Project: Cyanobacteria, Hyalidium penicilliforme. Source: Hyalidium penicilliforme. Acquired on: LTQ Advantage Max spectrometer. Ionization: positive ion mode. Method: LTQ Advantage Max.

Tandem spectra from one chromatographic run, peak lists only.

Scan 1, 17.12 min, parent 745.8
486.8 = 4%
488.0 = 14%
488.9 = 11%
504.8 = 4%
505.8 = 5%
506.8 = 6%
546.8 = 17%
547.6 = 28%
548.6 = 35%
591.3 = 4%
606.7 = 8%
607.7 = 46%
608.8 = 31%
649.9 = 4%
666.0 = 4%
666.8 = 19%
667.7 = 100%
668.6 = 62%
709.2 = 3%
726.7 = 22%
727.4 = 39%
728.4 = 16%

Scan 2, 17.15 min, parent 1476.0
655.3 = 5%
718.6 = 11%
748.5 = 10%
749.1 = 100%
774.3 = 4%
819.3 = 12%
1080.6 = 2%
1115.4 = 16%
1160.0 = 19%
1188.4 = 5%
1357.3 = 5%
1394.8 = 16%
1410.3 = 2%
1436.3 = 9%
1443.0 = 5%
1456.2 = 4%
1457.0 = 11%

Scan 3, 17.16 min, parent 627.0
325.1 = 100%
333.3 = 10%
348.3 = 6%
350.5 = 58%
363.7 = 6%
368.0 = 12%
464.8 = 7%
499.2 = 20%
500.3 = 14%
527.4 = 7%
540.5 = 7%
554.3 = 6%
565.5 = 10%
566.3 = 7%
567.1 = 18%
576.1 = 11%
576.8 = 7%
590.3 = 8%
591.3 = 7%
595.4 = 12%
608.2 = 65%
609.3 = 49%

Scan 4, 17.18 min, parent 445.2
202.3 = 13%
227.1 = 7%
237.2 = 15%
275.9 = 7%
277.3 = 33%
297.8 = 100%
298.9 = 17%
301.0 = 12%
305.4 = 14%
308.2 = 9%
313.2 = 7%
317.8 = 20%
329.2 = 10%
344.2 = 9%
397.1 = 8%
413.3 = 8%
416.2 = 9%
417.6 = 24%
426.4 = 17%
427.3 = 19%
428.2 = 14%
444.8 = 18%

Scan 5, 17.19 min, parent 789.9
317.1 = 11%
425.8 = 11%
446.2 = 10%
455.0 = 18%
464.0 = 12%
494.8 = 39%
545.3 = 12%
554.0 = 14%
564.2 = 13%
567.9 = 15%
657.4 = 11%
673.9 = 12%
675.2 = 20%
676.4 = 42%
708.3 = 23%
729.5 = 17%
730.5 = 28%
745.4 = 18%
746.5 = 17%
758.2 = 51%
771.3 = 100%
773.9 = 22%

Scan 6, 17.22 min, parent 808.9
539.1 = 1%
599.0 = 5%
600.1 = 1%
607.0 = 4%
608.0 = 1%
666.9 = 13%
668.0 = 4%
726.9 = 100%
727.9 = 31%
728.9 = 8%
748.8 = 1%
750.5 = 7%

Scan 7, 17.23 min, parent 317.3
106.9 = 26%
131.2 = 28%
134.9 = 14%
145.0 = 14%
175.0 = 29%
185.1 = 15%
205.1 = 12%
207.4 = 21%
208.9 = 17%
215.8 = 25%
217.0 = 21%
236.9 = 35%
237.5 = 9%
238.9 = 30%
250.1 = 24%
253.3 = 29%
255.4 = 16%
257.1 = 32%
259.1 = 30%
271.1 = 12%
281.3 = 54%
299.2 = 100%

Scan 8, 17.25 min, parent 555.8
207.0 = 5%
229.2 = 5%
262.0 = 5%
300.9 = 5%
367.1 = 5%
369.4 = 7%
412.3 = 6%
475.5 = 6%
496.0 = 8%
508.6 = 5%
510.0 = 12%
511.2 = 15%
519.5 = 6%
523.3 = 12%
524.3 = 13%
526.3 = 5%
528.3 = 16%
537.2 = 100%
538.4 = 22%
540.5 = 14%
546.2 = 18%
546.8 = 24%

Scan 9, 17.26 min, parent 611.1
333.9 = 11%
334.7 = 35%
352.4 = 7%
439.2 = 5%
465.9 = 4%
466.9 = 13%
483.0 = 11%
484.0 = 32%
484.9 = 33%
535.2 = 3%
537.3 = 27%
538.3 = 22%
539.4 = 6%
549.3 = 20%
551.3 = 9%
565.2 = 40%
566.6 = 5%
567.4 = 100%
575.1 = 4%
579.4 = 10%
592.3 = 10%
593.1 = 22%

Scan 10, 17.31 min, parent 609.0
297.1 = 3%
324.9 = 2%
343.2 = 4%
437.1 = 11%
449.1 = 1%
464.9 = 34%
483.0 = 100%
563.1 = 4%
591.1 = 3%

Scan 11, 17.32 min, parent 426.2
154.8 = 20%
222.0 = 9%
240.0 = 3%
253.8 = 1%
271.9 = 5%
282.0 = 7%
298.5 = 6%
299.1 = 21%
310.1 = 3%
366.0 = 100%
397.9 = 45%

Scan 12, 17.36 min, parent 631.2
459.2 = 1%
488.1 = 14%
489.2 = 3%
505.2 = 3%
532.0 = 100%
533.1 = 20%
546.1 = 1%
585.1 = 1%
594.2 = 1%
595.3 = 1%
